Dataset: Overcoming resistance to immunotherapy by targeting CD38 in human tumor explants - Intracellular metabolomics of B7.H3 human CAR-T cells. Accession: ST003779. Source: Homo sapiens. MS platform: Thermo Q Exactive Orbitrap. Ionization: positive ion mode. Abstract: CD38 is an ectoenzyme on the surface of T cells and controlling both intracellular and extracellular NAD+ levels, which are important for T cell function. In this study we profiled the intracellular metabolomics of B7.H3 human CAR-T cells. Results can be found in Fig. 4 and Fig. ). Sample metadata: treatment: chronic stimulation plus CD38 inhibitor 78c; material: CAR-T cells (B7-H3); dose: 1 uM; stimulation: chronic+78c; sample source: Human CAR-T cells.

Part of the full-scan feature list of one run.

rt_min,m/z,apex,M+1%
0.06,137.082,2.2e6,-
0.06,154.098,1.6e6,-
0.06,128.082,1.3e6,-
0.06,155.093,1.3e6,-
0.06,179.093,1.3e6,-
0.06,170.093,1.2e6,-
0.06,145.097,1.2e6,-
0.06,117.066,1.2e6,-
0.06,115.087,1.2e6,-
0.06,156.077,1.2e6,-
0.06,102.066,1.1e6,-
0.06,87.092,9.7e5,-
0.06,169.109,9.4e5,-
0.06,89.071,9.0e5,-
0.06,87.055,8.8e5,-
0.06,193.109,8.7e5,-
0.06,139.098,8.7e5,-
0.06,141.077,8.5e5,-
0.06,130.098,8.5e5,-
0.06,116.082,8.4e5,-
0.06,181.109,8.3e5,-
0.06,168.113,8.2e5,-
0.06,142.098,8.1e5,-
0.06,144.113,7.7e5,-
0.06,131.082,7.7e5,-
0.06,158.093,7.0e5,-
0.06,144.077,6.9e5,-
0.06,195.088,6.0e5,-
0.06,184.108,5.7e5,-
0.06,209.104,5.6e5,-
0.06,129.102,5.5e5,-
0.06,84.056,5.5e5,-
0.06,220.120,5.5e5,-
0.06,206.104,5.2e5,-
0.06,182.093,5.0e5,-
0.06,99.092,4.8e5,-
0.06,195.124,4.8e5,-
0.06,142.061,4.8e5,-
0.06,153.114,4.7e5,-
0.06,178.109,4.5e5,-
0.06,156.113,4.4e5,-
0.06,232.119,3.7e5,-
0.06,157.097,3.2e5,-
0.06,204.124,3.2e5,-
0.06,170.129,3.0e5,-
0.06,85.040,2.7e5,-
0.06,113.107,2.7e5,-
0.06,115.050,2.6e5,-
0.16,103.087,9.7e5,-
0.16,119.082,5.3e5,-
0.16,128.118,2.3e5,-
0.36,163.098,2.3e6,7
0.36,193.109,2.3e6,-
0.36,167.093,2.1e6,-
0.36,152.082,2.1e6,-
0.36,149.082,2.0e6,8
0.36,138.066,1.8e6,-
0.36,156.077,1.8e6,-
0.36,170.093,1.8e6,-
0.36,155.093,1.8e6,-
0.36,181.109,1.7e6,-
0.36,168.113,1.6e6,-
0.36,126.103,1.6e6,-
0.36,220.119,1.5e6,-
0.36,113.071,1.5e6,-
0.36,169.109,1.4e6,-
0.36,128.082,1.4e6,-
0.36,138.103,1.4e6,-
0.36,175.098,1.4e6,-
0.36,165.077,1.3e6,-
0.36,123.067,1.3e6,-
0.36,127.087,1.3e6,-
0.36,114.066,1.3e6,-
0.36,208.120,1.3e6,-
0.36,139.098,1.3e6,-
0.36,153.077,1.3e6,-
0.36,206.104,1.2e6,-
0.36,165.114,1.2e6,-
0.36,194.104,1.2e6,-
0.36,197.104,1.2e6,-
0.36,164.093,1.2e6,-
0.36,209.104,1.2e6,-
0.36,202.109,1.2e6,-
0.36,115.087,1.1e6,-
0.36,177.114,1.1e6,-
0.36,164.082,1.1e6,-
0.36,195.088,1.1e6,-
0.36,111.092,1.1e6,-
0.36,205.109,1.1e6,-
0.36,150.103,1.1e6,-
0.36,191.093,1.1e6,-
0.36,117.066,1.1e6,-
0.36,142.098,1.0e6,-
0.36,232.119,1.0e6,-
0.36,168.077,1.0e6,-
0.36,148.087,1.0e6,-
0.36,178.109,1.0e6,-
0.36,182.093,9.8e5,-
0.36,183.088,9.8e5,-
0.36,141.077,9.6e5,-
0.36,236.114,9.0e5,-
0.36,176.093,9.0e5,-
0.36,184.108,9.0e5,-
0.36,145.097,8.7e5,-
0.36,124.051,8.7e5,-
0.36,211.119,8.6e5,-
0.36,195.124,8.6e5,-
0.36,188.093,8.6e5,-
0.36,131.082,8.5e5,-
0.36,139.087,8.3e5,-
0.36,217.120,8.3e5,-
0.36,218.104,8.2e5,-
0.36,142.061,8.2e5,-
0.36,161.082,8.2e5,-
0.36,183.124,8.1e5,-
0.36,223.119,8.1e5,-
0.36,234.135,8.0e5,-
0.36,178.098,7.9e5,-
0.36,144.113,7.8e5,-
0.36,177.077,7.6e5,-
0.36,129.066,7.3e5,-
0.36,123.055,7.1e5,-
0.36,141.066,7.1e5,-
0.36,189.114,7.0e5,-
0.36,180.113,7.0e5,-
0.36,204.125,7.0e5,-
0.36,150.066,6.8e5,-
0.36,222.135,6.8e5,-
0.36,158.093,6.8e5,-
0.36,153.114,6.8e5,-
0.36,192.125,6.8e5,-
0.36,233.115,6.8e5,-
0.36,221.104,6.6e5,-
0.36,224.114,6.6e5,-
0.36,246.135,6.6e5,-
0.36,143.082,6.4e5,-
0.36,109.076,6.3e5,-
0.36,259.130,6.2e5,-
0.36,144.077,6.2e5,-
0.36,192.088,6.1e5,-
0.36,216.124,5.9e5,-
0.36,129.102,5.8e5,-
0.36,222.099,5.7e5,-
0.36,180.088,5.7e5,-
0.36,248.114,5.6e5,-
0.36,245.115,5.6e5,-
0.36,194.093,5.4e5,-
0.36,207.088,5.4e5,-
0.36,219.124,5.3e5,-
0.36,127.050,5.3e5,-
0.36,180.077,5.3e5,-
0.36,196.108,5.3e5,-
0.36,181.072,5.2e5,-
0.36,130.098,5.1e5,-
0.36,185.104,5.1e5,-
0.36,156.113,5.0e5,-
0.36,210.099,5.0e5,-
0.36,155.082,4.9e5,-
0.36,187.098,4.9e5,-
0.36,108.056,4.8e5,-
0.36,229.120,4.7e5,-
0.36,154.061,4.6e5,-
0.36,172.108,4.6e5,-
0.36,141.102,4.5e5,-
0.36,182.104,4.5e5,-
0.36,235.119,4.5e5,-
0.36,214.109,4.5e5,-
0.36,173.082,4.5e5,-
0.36,244.119,4.4e5,-
0.36,169.072,4.3e5,-
0.36,196.120,4.3e5,-
0.36,203.093,4.3e5,-
0.36,217.109,4.3e5,-
0.36,230.104,4.3e5,-
0.36,171.088,4.3e5,-
0.36,139.062,4.1e5,-
0.36,204.088,4.1e5,-
0.36,231.135,4.0e5,-
0.36,182.129,4.0e5,-
0.36,120.056,4.0e5,-
0.36,162.103,3.9e5,-
0.36,176.082,3.8e5,-
0.36,228.124,3.8e5,-
0.36,116.082,3.7e5,-
0.36,152.118,3.7e5,-
0.36,243.135,3.6e5,-
0.36,157.097,3.6e5,-
0.36,203.104,3.5e5,-
0.36,170.129,3.5e5,-
0.36,172.072,3.5e5,-
0.36,113.082,3.5e5,-
0.36,186.124,3.4e5,-
0.36,123.092,3.3e5,-
0.36,241.120,3.3e5,-
0.36,152.093,3.3e5,-
0.36,153.066,3.3e5,-
0.36,198.124,3.2e5,-
0.36,221.140,3.2e5,-
0.36,208.108,3.1e5,-
0.36,115.050,3.1e5,-
0.36,206.140,3.0e5,-
0.36,169.097,3.0e5,-
0.36,139.050,3.0e5,-
0.36,121.076,3.0e5,-
0.36,166.109,2.9e5,-
0.36,192.113,2.9e5,-
0.36,301.141,2.8e5,-
0.36,191.129,2.8e5,-
0.36,260.151,2.7e5,-
0.36,166.061,2.7e5,-
0.36,162.066,2.6e5,-
0.36,150.078,2.6e5,-
0.36,174.078,2.6e5,-
0.36,216.088,2.6e5,-
0.36,231.099,2.6e5,-
0.36,149.071,2.5e5,-
0.36,212.104,2.5e5,-
0.36,189.077,2.5e5,-
0.36,218.140,2.4e5,-
0.36,107.061,2.4e5,-
0.36,168.088,2.3e5,-
0.36,245.150,2.3e5,-
0.36,215.104,2.3e5,-
0.46,85.076,1.4e6,-
0.46,103.087,7.6e5,-
0.58,103.087,1.4e6,-
0.78,217.120,3.3e5,-
0.82,85.076,8.0e5,-
0.98,103.087,2.2e6,-
0.98,119.082,7.4e5,-
1.00,178.109,2.3e6,-
1.00,158.092,2.2e6,-
1.00,177.114,2.2e6,-
1.00,168.077,2.2e6,-
1.00,195.088,2.2e6,-
1.00,130.097,2.1e6,-
1.00,116.082,2.1e6,-
1.00,164.082,2.1e6,-
1.00,191.093,2.1e6,-
1.00,202.109,2.1e6,-
1.00,211.119,2.1e6,-
1.00,102.066,2.0e6,-
1.00,195.124,2.0e6,-
1.00,183.088,2.0e6,-
1.00,232.119,2.0e6,-
1.00,99.055,2.0e6,-
1.00,182.093,1.9e6,-
1.00,183.124,1.9e6,-
1.00,176.093,1.9e6,-
1.00,184.108,1.9e6,-
1.00,124.051,1.9e6,-
1.00,217.120,1.8e6,-
1.00,148.087,1.8e6,-
1.00,153.113,1.8e6,-
1.00,205.108,1.8e6,-
1.00,142.061,1.8e6,-
1.00,111.055,1.8e6,-
1.00,223.119,1.7e6,-
1.00,234.135,1.7e6,-
1.00,129.102,1.7e6,-
1.00,218.104,1.7e6,-
1.00,161.082,1.6e6,-
1.00,144.077,1.6e6,-
1.00,236.114,1.6e6,-
1.00,192.124,1.6e6,-
1.00,139.087,1.6e6,-
1.00,141.066,1.6e6,-
1.00,222.135,1.6e6,-
1.00,129.066,1.5e6,-
1.00,172.108,1.5e6,-
1.00,250.130,1.5e6,-
1.00,180.113,1.5e6,-
1.00,224.114,1.4e6,-
1.00,180.088,1.4e6,-
1.00,204.124,1.4e6,-
1.00,185.103,1.4e6,-
1.00,87.092,1.4e6,-
1.00,150.066,1.4e6,-
1.00,178.098,1.3e6,-
1.00,143.082,1.3e6,-
1.00,247.130,1.3e6,-
1.00,156.113,1.3e6,-
1.00,171.088,1.3e6,-
1.00,188.093,1.3e6,-
1.00,89.071,1.3e6,-
1.00,192.088,1.2e6,-
1.00,134.071,1.2e6,-
1.00,189.114,1.2e6,-
1.00,259.130,1.2e6,-
1.00,222.099,1.2e6,-
1.00,123.055,1.2e6,-
1.00,196.108,1.2e6,-
1.00,109.076,1.2e6,-
1.00,225.135,1.2e6,-
1.00,216.124,1.1e6,-
1.00,177.077,1.1e6,-
1.00,182.104,1.1e6,-
1.00,199.119,1.1e6,-
1.00,155.082,1.1e6,-
1.00,221.103,1.1e6,-
1.00,246.135,1.1e6,-
1.00,210.099,1.1e6,-
1.00,141.102,1.1e6,-
1.00,196.119,1.1e6,-
1.00,245.114,1.1e6,-
1.00,181.072,1.1e6,-
1.00,233.115,1.0e6,-
1.00,87.055,1.0e6,-
1.00,248.114,1.0e6,-
1.00,182.129,1.0e6,-
1.00,114.103,9.9e5,-
1.00,226.130,9.7e5,-
1.00,127.050,9.6e5,-
1.00,235.130,9.6e5,-
1.00,113.082,9.6e5,-
1.00,166.109,9.5e5,-
1.00,209.140,9.5e5,-
1.00,157.097,9.3e5,-
1.00,154.061,9.3e5,-
1.00,135.067,9.3e5,-
1.00,108.056,9.3e5,-
1.00,180.077,9.3e5,-
1.00,212.114,9.1e5,-
1.00,207.088,9.1e5,-
1.00,261.146,9.0e5,-
1.00,219.124,9.0e5,-
1.00,146.092,8.9e5,-
1.00,219.099,8.8e5,-
1.00,194.092,8.8e5,-
1.00,265.141,8.8e5,-
1.00,263.125,8.7e5,-
1.00,162.103,8.7e5,-
1.00,221.114,8.7e5,-
1.00,152.093,8.7e5,-
1.00,198.124,8.6e5,-
1.00,186.087,8.4e5,-
1.00,187.098,8.4e5,-
1.00,139.061,8.4e5,-
1.00,273.146,8.4e5,-
1.00,251.125,8.4e5,-
1.00,101.107,8.3e5,-
1.00,204.088,8.1e5,-
1.00,152.118,8.0e5,-
1.00,99.092,8.0e5,-
1.00,275.125,7.9e5,-
1.00,229.120,7.9e5,-
1.00,231.135,7.8e5,-
1.00,243.135,7.8e5,-
1.00,203.104,7.8e5,-
1.00,198.099,7.8e5,-
1.00,234.099,7.7e5,-
1.00,235.119,7.7e5,-
1.00,117.102,7.6e5,-
1.00,237.134,7.6e5,-
1.00,191.129,7.6e5,-
1.00,169.072,7.5e5,-
1.00,186.124,7.5e5,-
1.00,84.056,7.4e5,-
1.00,221.140,7.4e5,-
1.00,239.114,7.4e5,-
1.00,170.129,7.3e5,-
1.00,100.051,7.3e5,-
1.00,128.118,7.2e5,-
1.00,167.129,7.2e5,-
1.00,173.082,7.1e5,-
1.00,172.072,7.1e5,-
1.00,203.093,7.1e5,-
1.00,244.119,7.0e5,-
1.00,179.129,7.0e5,-
1.00,230.104,7.0e5,-
1.00,217.109,6.8e5,-
1.00,214.109,6.8e5,-
1.00,115.050,6.7e5,-
1.00,252.109,6.6e5,-
1.00,123.092,6.6e5,-
1.00,230.140,6.6e5,-
1.00,120.056,6.4e5,-
1.00,192.113,6.4e5,-
1.00,218.140,6.4e5,-
1.00,130.061,6.3e5,-
1.00,121.076,6.2e5,-
1.00,248.151,6.2e5,-
1.00,176.082,6.0e5,-
1.00,75.055,6.0e5,-
1.00,271.130,5.8e5,-
1.00,206.140,5.8e5,-
1.00,158.129,5.7e5,-
1.00,205.120,5.7e5,-
1.00,127.061,5.7e5,-
1.00,153.066,5.6e5,-
1.00,169.097,5.6e5,-
1.00,228.124,5.4e5,-
1.00,114.055,5.3e5,-
1.00,166.061,5.3e5,-
1.00,99.066,5.3e5,-
1.00,159.113,5.3e5,-
1.00,100.087,5.2e5,-
1.00,113.107,5.2e5,-
1.00,208.108,5.1e5,-
1.00,127.098,5.1e5,-
